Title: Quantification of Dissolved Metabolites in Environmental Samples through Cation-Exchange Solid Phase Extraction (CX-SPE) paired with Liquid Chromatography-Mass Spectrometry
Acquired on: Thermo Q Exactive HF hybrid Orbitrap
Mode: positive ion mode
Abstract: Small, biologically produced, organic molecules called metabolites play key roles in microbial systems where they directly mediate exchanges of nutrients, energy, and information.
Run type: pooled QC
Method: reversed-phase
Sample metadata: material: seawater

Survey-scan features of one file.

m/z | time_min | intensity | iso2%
352.129 | 7.72 | 2.0e6 | -
427.172 | 7.72 | 1.4e6 | 12
199.054 | 7.72 | 1.2e6 | -
449.154 | 7.72 | 1.1e6 | -
370.066 | 7.72 | 7.9e5 | 33
275.589 | 7.72 | 7.9e5 | -
315.095 | 7.72 | 7.8e5 | 77
489.147 | 7.72 | 7.7e5 | 17
552.151 | 7.72 | 7.6e5 | -
277.098 | 7.72 | 7.6e5 | -
259.147 | 7.72 | 6.8e5 | -
462.154 | 7.72 | 6.5e5 | -
447.144 | 7.73 | 5.2e6 | -
361.115 | 7.73 | 2.5e6 | -
380.095 | 7.73 | 2.2e6 | -
215.087 | 7.73 | 1.7e6 | -
340.602 | 7.73 | 1.5e6 | -
454.633 | 7.73 | 9.6e5 | -
487.151 | 7.73 | 6.6e5 | -
339.069 | 7.73 | 5.3e6 | 6
231.116 | 7.73 | 2.9e6 | 5
196.048 | 7.74 | 4.4e6 | -
253.576 | 7.74 | 2.3e6 | -
274.089 | 7.75 | 2.7e7 | 3
275.087 | 7.75 | 2.7e6 | -
266.101 | 7.75 | 1.9e6 | -
262.582 | 7.75 | 1.2e6 | -
278.027 | 7.76 | 3.8e6 | 6
176.554 | 7.76 | 1.1e6 | -
293.999 | 7.76 | 8.4e5 | 18
188.062 | 7.76 | 2.8e7 | -
180.073 | 7.76 | 2.0e6 | -
167.548 | 7.76 | 1.7e6 | -
208.575 | 7.77 | 6.5e6 | -
189.060 | 7.77 | 1.5e6 | -
276.015 | 7.82 | 1.2e6 | -
143.040 | 7.82 | 1.7e6 | -
123.041 | 7.89 | 9.8e5 | -
255.159 | 7.90 | 1.8e6 | -
272.186 | 7.90 | 6.5e5 | -
158.003 | 7.93 | 1.1e6 | -
226.180 | 7.96 | 1.6e6 | -
244.191 | 7.96 | 1.5e6 | -
206.154 | 7.96 | 1.4e6 | -
199.029 | 7.97 | 7.8e5 | -
113.964 | 7.99 | 7.8e5 | -
149.023 | 8.01 | 2.3e6 | -
177.055 | 8.01 | 9.2e5 | -
223.097 | 8.01 | 7.2e5 | -
145.035 | 8.02 | 1.3e6 | -
125.986 | 8.04 | 2.2e6 | -
190.541 | 8.07 | 7.0e5 | -
182.136 | 8.13 | 6.5e5 | -
154.990 | 8.13 | 3.8e6 | -
225.196 | 8.22 | 8.6e6 | 1
239.107 | 8.22 | 6.4e5 | -
97.992 | 8.37 | 5.0e6 | -
239.110 | 8.40 | 2.5e6 | 4
123.041 | 8.41 | 9.5e5 | -
167.013 | 8.46 | 1.1e7 | -
228.196 | 8.46 | 2.3e6 | -
276.015 | 8.55 | 2.0e6 | 9
233.154 | 8.68 | 1.5e6 | -
118.086 | 8.69 | 1.1e6 | -
237.091 | 8.71 | 7.4e6 | 1
255.102 | 8.71 | 5.5e6 | 1
208.568 | 8.71 | 1.1e6 | -
269.154 | 8.74 | 2.3e6 | -
314.211 | 8.74 | 7.2e5 | -
235.075 | 8.77 | 1.6e6 | -
253.086 | 8.77 | 9.0e5 | -
274.274 | 8.82 | 8.8e5 | -
123.041 | 8.82 | 9.5e5 | -
265.122 | 9.01 | 1.1e6 | -
228.105 | 9.01 | 2.2e6 | 5
237.127 | 9.01 | 1.9e6 | 2
283.133 | 9.01 | 8.8e5 | -
274.274 | 9.07 | 9.2e6 | 1
230.248 | 9.09 | 7.6e5 | -
382.057 | 9.12 | 1.6e6 | 8
393.286 | 9.12 | 6.9e5 | -
290.269 | 9.26 | 1.0e6 | -
123.041 | 9.28 | 9.2e5 | -
283.133 | 9.43 | 1.2e6 | -
265.122 | 9.43 | 8.8e5 | -
241.173 | 9.43 | 8.1e5 | -
102.034 | 9.57 | 2.6e7 | -
460.270 | 9.58 | 4.1e6 | 5
432.238 | 9.58 | 3.4e6 | 4
415.212 | 9.58 | 3.0e6 | 3
173.030 | 9.65 | 8.6e5 | -
104.031 | 9.68 | 7.5e5 | -
352.306 | 9.77 | 7.7e5 | -
317.211 | 9.79 | 1.4e6 | -
396.332 | 9.80 | 9.2e5 | -
164.067 | 9.86 | 8.2e5 | -
317.211 | 9.97 | 9.5e5 | -
315.196 | 10.02 | 3.9e6 | 2
238.615 | 10.02 | 7.1e5 | -
302.305 | 10.17 | 1.3e6 | -
102.536 | 10.29 | 2.4e6 | -
116.053 | 10.30 | 1.2e6 | 4
297.058 | 10.31 | 2.0e6 | 17
139.018 | 10.32 | 1.1e7 | -
235.169 | 10.49 | 6.6e5 | -
432.260 | 10.58 | 9.2e5 | 3
405.054 | 10.59 | 1.1e6 | 36
163.075 | 10.66 | 8.1e5 | -
302.154 | 10.77 | 1.4e6 | 3
405.054 | 10.79 | 8.2e5 | 37
295.227 | 10.82 | 6.4e5 | -
313.144 | 10.95 | 3.4e6 | 2
149.023 | 10.95 | 2.1e6 | -
358.201 | 10.95 | 1.4e6 | 3
335.125 | 10.95 | 8.3e5 | -
91.055 | 10.95 | 7.1e5 | -
252.138 | 11.04 | 8.8e5 | -
306.291 | 11.18 | 9.1e5 | -
306.290 | 11.37 | 1.4e6 | -
123.049 | 11.43 | 1.8e6 | -
122.547 | 11.45 | 1.5e7 | -
94.046 | 11.46 | 9.1e5 | -
208.039 | 11.50 | 3.4e6 | -
198.011 | 11.60 | 7.1e5 | -
110.020 | 11.68 | 5.6e6 | -
180.044 | 11.71 | 2.2e6 | -
425.287 | 11.89 | 9.7e5 | 4
420.332 | 11.90 | 1.5e6 | 3
406.217 | 12.26 | 2.0e6 | 5
382.311 | 12.27 | 1.8e6 | 3
284.295 | 12.31 | 2.1e6 | 1
310.311 | 12.54 | 2.6e6 | 2
111.021 | 12.60 | 6.3e5 | -
228.196 | 12.72 | 7.9e5 | -
338.342 | 12.74 | 7.7e5 | -
312.326 | 12.93 | 1.2e6 | 2
338.342 | 12.95 | 2.1e6 | 3
111.021 | 12.95 | 7.7e5 | -
111.021 | 13.01 | 6.8e5 | -
338.341 | 13.08 | 4.3e7 | 3
250.188 | 13.08 | 1.2e6 | -
675.676 | 13.08 | 8.6e5 | 12
111.039 | 13.09 | 2.9e6 | -
391.284 | 13.10 | 8.2e5 | -
364.357 | 13.18 | 1.3e6 | 3
111.021 | 13.28 | 6.8e5 | -
111.021 | 13.37 | 6.8e5 | -
366.373 | 13.46 | 9.5e5 | 3
111.021 | 13.58 | 7.7e5 | -
366.373 | 13.58 | 7.2e5 | 3
531.408 | 13.87 | 8.8e5 | 7
111.021 | 14.11 | 7.3e5 | -
537.536 | 14.42 | 1.5e6 | 7
92.037 | 14.60 | 6.7e5 | -
532.440 | 14.61 | 7.2e6 | 5
537.395 | 14.61 | 3.5e6 | 5
515.413 | 14.61 | 3.3e6 | 5
560.471 | 14.61 | 1.4e6 | 5
512.504 | 14.74 | 8.9e5 | 6
565.567 | 14.77 | 1.2e6 | 8
663.454 | 14.87 | 1.6e6 | 11
680.481 | 14.87 | 1.4e6 | 12
540.536 | 15.35 | 8.1e5 | 7
100.113 | 15.58 | 4.5e6 | -
171.149 | 17.30 | 1.2e6 | -
111.092 | 17.97 | 3.6e7 | -
151.098 | 17.97 | 4.5e6 | -
128.118 | 17.97 | 3.6e6 | -
150.103 | 17.97 | 2.8e6 | -
138.103 | 17.97 | 2.8e6 | -
165.114 | 17.97 | 2.4e6 | -
114.103 | 17.97 | 1.6e6 | -
180.150 | 17.97 | 1.5e6 | -
99.092 | 17.97 | 1.2e6 | -
139.123 | 17.97 | 1.1e6 | -
125.107 | 17.97 | 1.1e6 | -
154.134 | 17.97 | 1.0e6 | -
129.102 | 17.97 | 9.3e5 | -
166.134 | 17.97 | 9.3e5 | -
114.092 | 17.97 | 7.9e5 | -
137.107 | 17.97 | 6.4e5 | -
